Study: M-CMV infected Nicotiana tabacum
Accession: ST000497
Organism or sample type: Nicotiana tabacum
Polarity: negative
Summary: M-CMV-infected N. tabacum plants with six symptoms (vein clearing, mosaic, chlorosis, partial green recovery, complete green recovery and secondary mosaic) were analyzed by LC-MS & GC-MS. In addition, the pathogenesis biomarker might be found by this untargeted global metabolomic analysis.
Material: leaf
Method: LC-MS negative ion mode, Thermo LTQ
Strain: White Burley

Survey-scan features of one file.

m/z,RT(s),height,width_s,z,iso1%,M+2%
551.3,185,4.2e3,2,1,30,10
708.4,185,2.1e3,2,-,-,-
343.3,185,1.3e3,2,-,-,-
667.3,185,8.5e2,4,1,49,-
190.4,185,7.7e2,6,-,-,-
749.8,185,7.1e2,6,-,-,-
407.2,185,6.6e2,6,-,-,-
484.5,185,6.1e2,5,-,-,-
784.2,185,5.8e2,3,-,-,-
478.4,185,5.2e2,7,-,-,-
724.3,185,3.8e3,2,1,41,-
448.1,185,3.1e3,3,-,-,-
421.3,185,2.3e3,2,-,-,-
342.7,185,2.2e3,2,-,-,-
341.2,185,2.0e3,4,-,-,-
746.3,185,1.4e3,3,1,63,-
726.3,185,1.4e3,2,-,-,-
349.2,185,1.3e3,3,-,-,-
740.3,185,1.0e3,4,1,61,-
748.2,185,9.9e2,3,-,-,-
762.2,185,9.4e2,2,1,36,-
220.3,185,8.1e2,12,-,-,-
770.4,185,4.9e2,4,-,-,-
445.2,186,3.5e3,3,1,21,-
341.4,186,1.8e3,3,-,-,-
319.1,186,1.8e3,2,-,-,-
236.3,186,6.0e2,4,-,-,-
504.3,186,5.0e2,5,-,-,-
548.3,186,1.5e3,3,-,-,-
206.4,186,1.2e3,6,-,-,-
645.2,186,7.7e2,3,-,-,-
611.1,186,7.7e2,2,-,-,-
479.3,187,1.1e3,4,-,-,-
178.1,187,6.6e2,6,-,-,-
248.2,187,5.3e2,11,-,-,-
481.0,187,1.3e3,4,-,-,-
405.3,187,9.7e2,3,1,35,-
525.5,187,5.4e2,3,-,-,-
570.5,187,5.0e2,6,-,-,-
225.1,188,2.8e3,3,-,-,-
450.1,188,2.8e3,3,-,-,-
409.3,188,1.3e3,3,1,36,-
206.9,188,2.8e3,3,-,-,-
90.2,188,2.3e3,8,-,-,-
214.2,188,2.2e3,3,-,-,-
423.3,188,2.0e3,3,1,33,-
869.4,188,1.8e3,3,1,51,-
453.1,188,1.2e3,3,1,30,-
433.2,188,1.2e3,3,-,-,-
853.3,188,1.1e3,3,1,42,-
566.6,188,8.9e2,2,-,-,-
425.3,188,8.3e2,4,-,-,-
523.4,188,6.4e2,5,-,-,-
852.4,189,6.5e2,7,-,-,-
878.2,189,5.5e2,4,-,-,-
632.1,189,1.7e3,3,-,-,-
361.3,189,1.1e3,3,-,-,-
369.1,189,6.5e2,2,-,-,-
366.3,189,6.5e2,5,-,-,-
601.3,189,5.7e2,12,-,-,-
493.4,189,5.6e2,6,-,-,-
429.2,190,2.5e3,3,-,-,-
630.1,190,2.0e3,3,1,50,-
430.1,190,1.2e3,4,-,-,-
435.4,190,1.0e3,3,-,-,-
335.3,190,1.0e3,2,-,-,-
325.3,190,1.0e3,2,-,-,-
481.5,190,9.5e2,3,-,-,-
291.1,190,8.6e2,6,-,-,-
300.2,190,8.3e2,2,-,-,-
629.4,190,8.2e2,4,-,-,-
393.2,190,7.1e2,3,-,-,-
586.2,190,7.0e2,4,-,-,-
851.1,190,6.5e2,8,-,-,-
474.3,190,6.0e2,4,-,-,-
646.0,190,5.6e2,3,-,-,-
555.2,190,5.6e2,4,-,-,-
604.0,190,5.5e2,3,-,-,-
287.9,190,4.4e3,2,1,33,-
754.1,190,4.1e3,2,1,38,-
777.2,190,4.1e3,3,-,-,-
752.0,190,4.1e3,2,1,35,-
327.1,190,3.9e3,2,-,-,-
996.8,190,3.2e3,2,-,-,-
770.0,190,3.1e3,2,1,26,-
329.1,190,2.9e3,3,1,35,19
431.3,190,2.5e3,2,-,-,-
776.1,190,1.6e3,4,-,-,-
673.4,190,1.4e3,3,-,-,-
772.1,190,1.3e3,3,1,49,-
391.3,190,1.2e3,2,-,-,-
521.2,190,9.4e2,3,-,-,-
340.0,190,8.0e2,3,-,-,-
480.5,190,7.9e2,4,-,-,-
314.1,190,7.9e2,5,-,-,-
422.1,190,7.8e2,2,-,-,-
529.0,190,7.8e2,4,-,-,-
316.1,190,7.4e2,4,-,-,-
592.9,190,6.6e2,3,-,-,-
675.1,190,6.5e2,6,-,-,-
